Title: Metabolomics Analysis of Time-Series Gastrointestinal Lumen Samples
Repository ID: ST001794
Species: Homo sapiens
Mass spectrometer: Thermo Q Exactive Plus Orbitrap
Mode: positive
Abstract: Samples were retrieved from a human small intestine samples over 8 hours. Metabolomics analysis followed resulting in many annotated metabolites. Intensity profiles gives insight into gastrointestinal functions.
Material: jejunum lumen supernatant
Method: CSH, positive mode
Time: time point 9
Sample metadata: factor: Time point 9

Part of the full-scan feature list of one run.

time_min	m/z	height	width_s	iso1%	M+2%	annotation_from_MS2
7.05	131.163	9.1e5	46	-	-
7.06	149.024	2.0e6	3	-	-	C8H5O3+
7.06	214.033	7.5e5	15	-	-
7.09	1264.070	2.2e6	5	96	46
7.09	638.575	5.7e7	5	42	10	DG 36:2, C39H72O5 [M+NH4]+
7.09	643.530	2.4e7	6	43	-
7.09	666.606	1.6e7	5	47	12
7.09	158.028	1.6e7	67	-	-
7.09	603.537	7.4e6	5	41	9	C39H71O4+
7.09	141.001	5.5e6	13	-	-
7.09	722.669	4.4e6	5	52	14
7.09	339.291	4.0e6	5	22	2	C21H39O3+
7.09	708.653	3.8e6	5	41	12
7.09	149.024	2.2e6	2	-	-	C8H5O3+
7.09	694.637	1.4e6	5	45	-
7.09	711.518	1.3e6	5	37	15
7.09	621.548	1.1e6	5	-	-
7.09	665.586	9.2e5	5	-	-
7.09	139.124	7.8e5	81	-	-	C8H15N2+
7.10	214.102	1.1e6	19	-	-
7.12	645.536	2.4e6	6	16	-
7.12	149.024	2.4e6	2	-	-	C8H5O3+
7.12	565.589	9.0e5	4	35	-
7.12	659.504	1.8e6	8	44	15
7.12	159.012	1.3e6	126	-	-
7.15	437.347	1.7e6	340	-	-
7.15	149.024	2.2e6	6	9	-	C8H5O3+
7.16	214.147	7.2e5	23	-	-
7.18	463.450	8.4e5	4	30	-
7.25	836.663	8.3e5	5	-	-
7.31	149.024	1.5e6	7	-	-	C8H5O3+
7.38	149.024	1.6e6	3	-	-	C8H5O3+
7.38	214.033	7.4e5	20	-	-
7.43	149.024	1.5e6	4	-	-	C8H5O3+
7.44	214.102	1.0e6	14	-	-
7.52	214.086	2.0e6	6	-	-
7.52	149.024	1.5e6	4	-	-	C8H5O3+
7.54	214.102	1.1e6	25	-	-
7.55	158.028	1.6e7	40	-	-
7.55	141.001	5.6e6	41	-	-
7.56	149.024	1.6e6	3	-	-	C8H5O3+
7.56	850.678	1.6e6	5	55	18
7.63	619.530	8.2e5	5	35	-
7.67	139.124	7.1e5	7	-	-	C8H15N2+
7.70	645.546	2.5e6	5	41	-
7.70	640.590	7.4e5	5	-	-	DG 36:1, C39H74O5 [M+NH4]+
7.71	671.562	9.5e5	4	57	10
7.72	647.462	3.2e6	5	45	11
7.72	149.024	1.6e6	14	-	-	C8H5O3+
7.73	139.124	7.2e5	22	-	-	C8H15N2+
7.79	644.598	8.1e5	5	40	6
7.84	619.509	1.2e6	6	47	12
7.85	369.353	7.5e5	6	31	-
7.87	149.024	1.7e6	3	-	-	C8H5O3+
7.90	149.024	1.7e6	2	-	-	C8H5O3+
8.08	214.103	1.2e6	15	12	-
8.10	149.024	1.8e6	13	-	-	C8H5O3+
8.13	131.163	8.7e5	2	-	-
8.16	214.149	7.6e5	24	-	-
8.19	214.102	1.0e6	19	-	-
8.24	158.028	1.7e7	26	-	-
8.26	149.024	1.8e6	13	-	-	C8H5O3+
8.26	647.562	8.6e5	4	-	-
8.44	214.034	7.1e5	14	-	-
8.51	149.024	1.6e6	2	-	-	C8H5O3+
8.54	149.024	1.8e6	8	-	-	C8H5O3+
8.61	214.102	1.1e6	12	-	-
8.78	214.086	2.4e6	2	-	-
8.80	139.124	7.6e5	48	-	-	C8H15N2+
8.85	149.024	1.8e6	7	-	-	C8H5O3+
8.86	429.242	1.2e6	223	-	-
8.89	214.102	1.1e6	35	10	-
8.92	214.147	7.4e5	49	-	-
8.95	139.124	7.4e5	13	-	-	C8H15N2+
8.96	149.024	1.7e6	7	-	-	C8H5O3+
9.07	149.024	1.9e6	5	-	-	C8H5O3+
9.13	214.102	1.1e6	37	12	-
9.14	214.033	7.6e5	19	-	-
9.20	149.024	1.8e6	4	-	-	C8H5O3+
9.20	139.124	7.4e5	12	-	-	C8H15N2+
9.20	158.028	1.6e7	50	-	-
9.27	149.024	1.9e6	6	-	-	C8H5O3+
9.34	149.024	1.8e6	3	-	-	C8H5O3+
9.36	139.124	8.9e5	81	-	-	C8H15N2+
9.46	158.028	1.7e7	20	-	-
9.49	771.609	1.9e6	5	60	21
9.49	787.583	8.9e5	5	66	24
9.49	214.146	7.1e5	5	-	-
9.49	766.653	2.0e6	5	66	19
9.51	149.024	2.0e6	3	-	-	C8H5O3+
9.52	885.677	3.1e6	5	66	-
9.52	908.754	1.1e6	4	59	25
9.53	880.722	2.2e6	4	73	23
9.56	149.024	2.2e6	4	-	-	C8H5O3+
9.56	776.682	1.2e6	5	54	17
9.56	771.727	1.1e6	5	46	12
9.61	214.032	7.7e5	13	-	-
9.66	214.103	1.1e6	19	-	-
9.66	214.149	7.5e5	11	-	-
9.66	158.028	1.6e7	3	-	-
9.71	149.024	2.0e6	8	-	-	C8H5O3+
9.72	131.163	9.8e5	2	-	-
9.74	149.024	2.0e6	3	-	-	C8H5O3+
9.75	131.163	9.0e5	3	-	-
9.79	149.024	1.8e6	4	-	-	C8H5O3+
9.81	214.101	1.1e6	49	-	-
9.81	131.163	1.0e6	3	5	-
9.86	214.035	7.7e5	15	-	-
9.89	149.024	2.2e6	4	-	-	C8H5O3+
9.97	141.001	5.6e6	138	-	-
9.98	158.028	1.7e7	22	-	-
9.98	214.147	7.9e5	9	11	-
10.07	135.102	7.6e5	215	-	-
10.11	214.102	1.1e6	47	11	-
10.13	158.028	1.6e7	7	-	-
10.13	214.148	7.6e5	28	-	-
10.30	131.163	1.1e6	19	-	-
10.33	158.028	1.7e7	15	-	-
10.35	149.024	2.3e6	27	-	-	C8H5O3+
10.47	149.024	2.2e6	10	-	-	C8H5O3+
10.52	158.028	1.8e7	23	-	-
10.55	131.163	1.2e6	5	-	-
10.56	214.034	7.7e5	14	-	-
10.59	777.640	1.1e6	5	55	-
10.59	214.150	7.5e5	4	-	-
10.63	905.761	7.3e5	5	69	25
10.66	214.146	7.3e5	9	-	-
10.67	214.102	1.1e6	8	13	-
10.69	131.163	1.1e6	5	-	-
10.73	139.124	7.9e5	5	-	-
10.73	149.024	2.2e6	7	-	-	C8H5O3+
10.74	131.163	1.0e6	2	-	-
10.78	141.001	5.7e6	51	-	-
10.88	139.124	7.1e5	4	-	-
10.91	139.124	7.7e5	8	-	-
10.94	131.163	9.5e5	2	-	-
10.96	214.034	7.8e5	9	-	-
10.98	149.024	2.8e6	10	-	-	C8H5O3+
10.98	907.777	2.3e6	4	61	23	C57H104O6 [M+Na]+
10.98	902.821	2.0e6	4	65	25	TG 54:3, C57H104O6 [M+NH4]+
10.98	369.353	1.2e6	4	28	-	C27H45+
11.00	673.592	1.0e6	5	42	-
11.04	131.163	1.2e6	8	-	-
11.07	214.149	7.8e5	17	-	-
11.09	214.032	8.0e5	2	-	-
11.13	869.837	4.2e6	5	59	20
11.13	939.915	1.3e6	5	-	-
11.13	876.799	9.7e5	5	-	-
11.13	953.932	9.5e5	5	62	22
11.16	897.869	9.9e5	5	60	22
11.16	940.919	7.8e5	5	39	-
11.16	874.792	4.5e6	5	59	-
11.16	890.766	8.2e5	5	61	32
11.19	214.035	8.0e5	7	-	-
11.19	139.124	7.9e5	21	-	-	C8H15N2+
11.25	214.148	8.3e5	24	-	-
11.28	236.073	1.5e6	279	-	-
11.37	141.001	5.8e6	47	-	-
11.39	214.103	1.3e6	21	11	-
11.42	214.031	7.1e5	5	-	-
11.49	727.639	1.5e6	6	66	17
11.49	430.915	1.3e6	232	-	-
11.50	367.337	1.6e6	5	33	-
11.50	722.684	9.8e5	5	59	-
11.53	214.033	7.7e5	8	-	-
11.57	139.124	7.9e5	12	-	-	C8H15N2+
11.60	139.124	8.0e5	4	-	-	C8H15N2+
11.63	131.163	1.2e6	10	-	-
11.68	413.268	9.8e6	276	29	-
11.68	226.952	2.6e6	280	-	-
11.68	362.928	1.1e6	274	-	-
11.71	214.032	7.7e5	3	-	-
11.73	149.024	2.9e6	26	-	-	C8H5O3+
11.73	214.149	8.9e5	16	-	-
11.75	435.323	8.4e5	117	-	-
11.77	216.924	7.2e5	279	-	-
11.78	214.034	8.8e5	16	-	-
11.79	214.102	1.3e6	28	-	-
11.80	141.001	6.2e6	5	-	-
11.83	369.353	2.2e8	4	30	4	C27H45+
11.83	724.700	1.1e8	4	53	15	CE 22:1, C49H86O2 [M+NH4]+
11.83	391.286	2.7e7	56	27	4
11.83	729.655	7.7e6	5	56	15
11.83	149.024	5.2e6	5	-	-	C8H5O3+
11.83	752.731	3.4e6	5	56	15
11.83	794.778	1.4e6	5	72	-
11.83	161.133	1.4e6	4	-	-	C12H17+
11.83	243.212	1.3e6	4	23	-
11.83	181.171	1.2e6	4	12	-
11.83	175.149	1.2e6	4	-	-
11.83	147.117	1.1e6	5	10	-
11.83	808.794	1.1e6	5	60	-
11.83	707.673	7.9e5	4	-	-
11.83	181.177	7.7e5	4	-	-
11.83	257.227	7.3e5	5	17	-
11.83	1431.365	2.8e7	4	117	62
11.83	1076.020	3.9e6	4	80	38
11.83	1436.317	2.8e6	6	128	66
11.83	1414.338	1.4e6	4	86	57
11.83	159.149	1.2e6	4	-	-
11.83	159.037	1.0e6	4	28	-
11.84	135.117	7.3e5	5	-	-
11.86	149.024	5.2e6	4	10	-	C8H5O3+
11.87	158.028	1.9e7	77	-	-
11.87	214.100	1.5e6	9	-	-
11.90	436.344	4.6e6	47	28	-
11.91	141.001	6.2e6	10	-	-
11.91	131.163	1.4e6	11	-	-
11.92	214.146	8.3e5	9	-	-
11.95	149.024	3.7e6	4	-	-	C8H5O3+
11.96	214.102	1.2e6	29	-	-
11.96	214.031	7.3e5	4	-	-
12.00	413.268	6.1e6	22	27	-
12.02	214.034	8.6e5	9	-	-
12.04	369.353	9.8e5	3	27	-	C27H45+
12.05	131.163	1.4e6	4	-	-
12.14	149.024	5.0e6	2	-	-	C8H5O3+
12.14	214.031	7.8e5	10	-	-
12.16	214.081	1.6e6	55	-	-
12.16	158.028	1.9e7	7	-	-
12.21	296.260	1.2e6	61	-	-	C18H34NO2+
12.22	139.124	1.1e6	43	-	-	C8H15N2+
12.24	125.108	8.7e5	42	-	-	C7H13N2+
12.25	160.023	9.7e5	60	-	-
12.28	214.148	9.0e5	21	13	-
12.32	225.210	1.1e6	39	-	-
12.37	214.103	1.4e6	15	-	-
12.38	158.028	1.9e7	12	-	-
12.39	369.353	1.9e7	2	28	4	C27H45+
12.39	1045.010	8.0e6	2	77	31
12.39	1049.965	2.8e6	2	72	28
12.39	1115.088	2.7e6	2	85	39
12.39	1129.104	2.0e6	2	88	36
12.39	1027.983	1.6e6	2	81	34
12.39	659.636	1.3e6	2	54	-
12.39	1073.039	7.6e5	2	78	-
12.41	214.086	2.7e6	7	-	-
12.44	149.024	5.3e6	19	-	-	C8H5O3+
12.44	383.365	7.5e5	36	-	-
12.45	125.108	1.0e6	19	-	-	C7H13N2+
12.45	338.343	8.5e5	56	-	-
12.46	478.391	2.2e7	50	33	-	C29H52NO4+
12.46	492.407	1.6e7	49	33	6
12.46	282.280	1.9e6	40	-	-	FA 18:1 amide, C18H35NO [M+H]+
12.46	465.379	7.2e5	48	-	-
12.46	280.265	1.3e6	53	-	-
12.46	857.742	1.1e6	3	54	17
12.47	214.034	9.3e5	23	-	-
12.49	149.024	4.3e6	2	-	-	C8H5O3+
12.53	159.012	2.6e6	55	8	6
12.56	420.886	7.2e5	48	-	-
12.56	149.024	4.5e6	10	-	-	C8H5O3+
12.56	214.145	7.2e5	6	-	-
12.59	214.100	1.3e6	19	-	-
12.59	125.108	9.3e5	4	12	-	C7H13N2+
12.59	480.397	1.3e6	50	-	-
12.60	228.106	1.7e6	33	-	-
12.61	214.150	8.8e5	5	-	-
12.62	216.923	9.9e5	49	-	-
12.62	464.375	2.3e6	50	-	-
12.63	435.323	9.6e5	49	-	-
12.67	139.124	1.2e6	21	11	-	C8H15N2+
12.68	130.160	2.4e7	49	9	1	C8H20N+
12.68	125.108	9.1e5	5	-	-	C7H13N2+
12.68	214.146	7.4e5	5	-	-
12.69	226.952	6.6e6	4	3	-
12.69	430.915	3.4e6	3	7	4
12.69	498.903	2.8e6	2	7	-
12.69	362.928	2.8e6	3	5	-
12.69	566.891	2.5e6	2	7	-
12.69	702.866	2.5e6	2	12	-
12.69	634.879	2.4e6	2	10	-
12.69	770.854	2.1e6	2	-	-
12.69	838.843	2.1e6	2	15	-
12.69	906.830	1.4e6	2	-	-
12.69	158.965	1.2e6	3	-	-
12.69	974.818	1.2e6	2	-	-
12.69	804.848	8.2e5	2	-	-
12.69	1042.806	7.8e5	2	-	-
12.69	294.940	7.6e5	5	-	-
12.70	236.073	2.1e6	53	-	-
12.70	242.122	7.7e5	3	-	-
12.71	186.059	1.1e7	3	7	1
12.71	300.146	9.3e5	3	12	22
12.72	141.001	5.3e6	4	-	-
12.74	608.879	8.1e5	5	12	-
12.74	540.892	7.7e5	5	11	-
